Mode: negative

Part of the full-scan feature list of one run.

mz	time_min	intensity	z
199.843	16.32	7.1e1	-
713.152	16.36	5.5e1	-
184.856	16.39	3.7e1	-
325.172	16.43	4.5e1	-
200.850	16.44	1.5e2	-
397.212	16.51	1.1e2	-
451.306	16.55	1.0e2	1
234.812	16.55	3.7e1	-
383.692	16.58	4.3e1	-
201.849	16.67	4.6e1	-
916.569	16.77	1.2e2	1
126.902	16.77	4.3e1	-
926.191	16.87	3.6e1	-
437.325	16.89	1.3e2	1
115.913	16.97	5.2e2	-
293.167	16.97	2.2e2	-
242.167	16.97	2.2e2	-
397.207	16.97	1.3e2	-
593.136	16.97	7.1e1	1
113.922	16.97	6.7e1	-
101.929	16.97	5.8e1	-
178.835	16.97	5.7e1	-
176.840	16.97	4.8e1	-
926.208	16.97	4.1e1	-
169.872	16.97	3.9e1	-
100.928	16.99	3.0e2	-
117.921	16.99	7.8e1	-
713.156	16.99	7.3e1	1
806.599	16.99	5.0e1	1
162.887	16.99	3.9e1	-
325.171	16.99	3.6e1	1
452.399	17.02	1.1e2	-
465.318	17.04	5.6e1	-
184.857	17.04	3.8e1	-
714.154	17.23	3.6e1	-
805.599	17.24	1.0e2	-
182.979	17.29	4.6e1	-
219.974	17.29	4.2e1	-
807.594	17.29	3.6e1	-
691.512	17.33	4.8e1	-
441.234	17.35	5.1e1	-
278.977	17.45	5.0e1	-
925.204	17.52	5.4e1	-
182.980	17.55	4.1e1	-
925.193	17.57	7.0e1	1
278.973	17.60	4.3e1	-
441.240	17.62	1.2e2	1
485.267	17.62	5.6e1	-
520.893	17.69	6.1e1	-
588.877	17.69	5.1e1	-
656.859	17.69	3.9e1	-
248.953	17.70	1.1e2	-
316.934	17.70	1.0e2	-
384.921	17.70	5.1e1	-
112.980	17.72	2.2e2	-
160.904	17.72	8.6e1	-
452.903	17.72	6.5e1	-
180.967	17.72	4.2e1	-
806.597	17.74	7.7e1	1
759.585	17.74	4.8e1	-
759.596	17.75	4.9e1	-
759.544	17.82	1.1e2	-
122.964	17.86	9.9e1	-
103.916	17.89	4.1e1	-
102.944	17.91	9.5e1	-
712.516	17.92	6.2e1	-
190.918	17.94	7.2e1	-
202.897	17.94	4.3e1	-
158.886	17.97	1.2e2	-
358.707	17.97	8.2e1	-
567.612	17.97	5.2e1	-
218.819	17.97	4.8e1	-
569.607	17.97	4.6e1	-
555.594	17.97	4.2e1	-
635.543	17.97	3.8e1	-
594.543	17.99	7.0e1	-
146.893	17.99	6.5e1	-
144.890	17.99	5.0e1	-
586.559	17.99	4.7e1	-
704.484	17.99	4.6e1	-
549.591	17.99	4.6e1	-
296.781	17.99	3.8e1	-
249.804	17.99	3.7e1	-
450.665	18.01	9.5e1	-
146.890	18.01	6.6e1	-
299.777	18.01	6.4e1	-
402.700	18.01	5.3e1	-
603.566	18.01	5.2e1	-
566.600	18.01	4.8e1	-
188.882	18.01	4.8e1	-
548.580	18.01	4.6e1	-
553.599	18.01	4.2e1	-
143.893	18.01	4.1e1	-
782.410	18.01	3.9e1	-
441.667	18.01	3.7e1	-
303.773	18.03	1.0e2	-
447.665	18.03	9.6e1	-
452.665	18.03	8.8e1	-
301.775	18.03	8.6e1	-
453.671	18.03	7.2e1	-
357.702	18.03	6.8e1	-
406.696	18.03	6.3e1	-
405.696	18.03	5.4e1	-
708.476	18.03	5.0e1	-
588.548	18.03	5.0e1	-
436.652	18.03	4.8e1	-
356.706	18.03	4.2e1	-
780.418	18.03	3.9e1	-
741.442	18.03	3.8e1	-
296.776	18.03	3.7e1	-
184.881	18.03	3.6e1	-
148.895	18.03	3.5e1	-
304.773	18.04	1.7e2	-
308.772	18.04	1.5e2	1
446.664	18.04	8.1e1	-
521.593	18.04	7.5e1	-
550.585	18.04	5.3e1	-
408.696	18.04	4.9e1	-
403.698	18.04	4.8e1	-
659.482	18.04	4.8e1	-
508.600	18.04	4.6e1	-
456.669	18.04	4.6e1	-
187.881	18.04	3.5e1	-
448.658	18.06	9.1e1	-
451.665	18.06	9.1e1	-
449.664	18.06	8.8e1	-
592.550	18.06	8.3e1	-
593.547	18.06	8.1e1	-
363.706	18.06	7.5e1	-
359.703	18.06	7.3e1	-
591.539	18.06	6.7e1	-
298.773	18.06	5.3e1	-
504.594	18.06	4.8e1	-
582.549	18.06	4.6e1	-
585.546	18.06	4.5e1	-
547.572	18.06	4.2e1	-
502.599	18.06	4.1e1	-
734.453	18.06	3.7e1	-
690.470	18.06	3.6e1	-
306.771	18.08	1.5e2	-
307.774	18.08	1.3e2	-
361.703	18.08	9.8e1	-
362.709	18.08	8.3e1	-
300.776	18.08	7.7e1	-
454.667	18.08	5.3e1	-
402.692	18.08	5.3e1	-
442.666	18.08	4.8e1	-
552.588	18.08	4.7e1	-
743.441	18.08	3.8e1	-
697.459	18.08	3.6e1	-
657.477	18.08	3.6e1	-
693.458	18.08	3.6e1	-
480.656	18.08	3.6e1	-
506.600	18.09	6.9e1	-
444.663	18.09	6.5e1	-
366.711	18.09	6.0e1	-
190.879	18.09	5.5e1	-
595.558	18.11	7.1e1	-
451.658	18.11	6.7e1	-
507.600	18.11	5.9e1	-
456.661	18.11	4.1e1	-
510.595	18.11	4.1e1	-
504.587	18.11	3.9e1	-
584.551	18.11	3.7e1	-
360.705	18.13	9.8e1	-
514.593	18.13	4.5e1	-
363.703	18.14	7.6e1	-
437.654	18.14	4.1e1	-
508.595	18.16	4.4e1	-
434.651	18.16	4.0e1	-
443.664	18.16	3.9e1	-
298.778	18.20	4.8e1	-
246.850	18.20	3.9e1	-
407.700	18.20	3.5e1	-
248.928	18.21	4.2e1	-
597.560	18.23	4.1e1	-
359.706	18.25	4.4e1	-
447.667	18.30	5.2e1	-
448.666	18.31	4.3e1	-
593.544	18.31	3.9e1	-
404.699	18.33	3.6e1	-
250.932	18.40	5.4e1	-
362.708	18.42	5.1e1	-
296.785	18.42	3.9e1	-
363.708	18.43	4.3e1	-
310.775	18.47	4.3e1	-
450.656	18.50	4.2e1	-
449.667	18.50	3.6e1	-
248.931	18.54	5.1e1	-
364.708	18.54	3.9e1	-
250.935	18.55	5.5e1	-
248.929	18.74	6.0e1	-
361.706	18.76	3.6e1	-
158.886	18.81	7.1e1	-
306.777	18.81	6.9e1	-
301.775	18.81	4.6e1	-
308.776	18.83	5.9e1	-
307.776	18.83	5.8e1	-
246.927	18.84	5.0e1	-
300.782	18.84	4.6e1	-
303.771	18.86	5.4e1	-
361.701	18.88	3.6e1	-
362.712	18.89	4.3e1	-
360.714	18.93	3.6e1	-
364.710	18.98	3.7e1	-
308.770	19.01	5.9e1	-
362.707	19.01	4.6e1	-
449.661	19.01	3.6e1	-
307.771	19.03	5.9e1	-
303.777	19.03	5.5e1	-
306.773	19.06	7.5e1	-
248.928	19.06	5.9e1	-
310.775	19.17	3.6e1	-
308.775	19.18	5.8e1	-
300.779	19.20	4.4e1	-
392.809	19.23	3.5e1	-
301.777	19.27	4.5e1	-
299.771	19.27	3.7e1	-
363.713	19.28	3.5e1	-
362.709	19.30	4.2e1	-
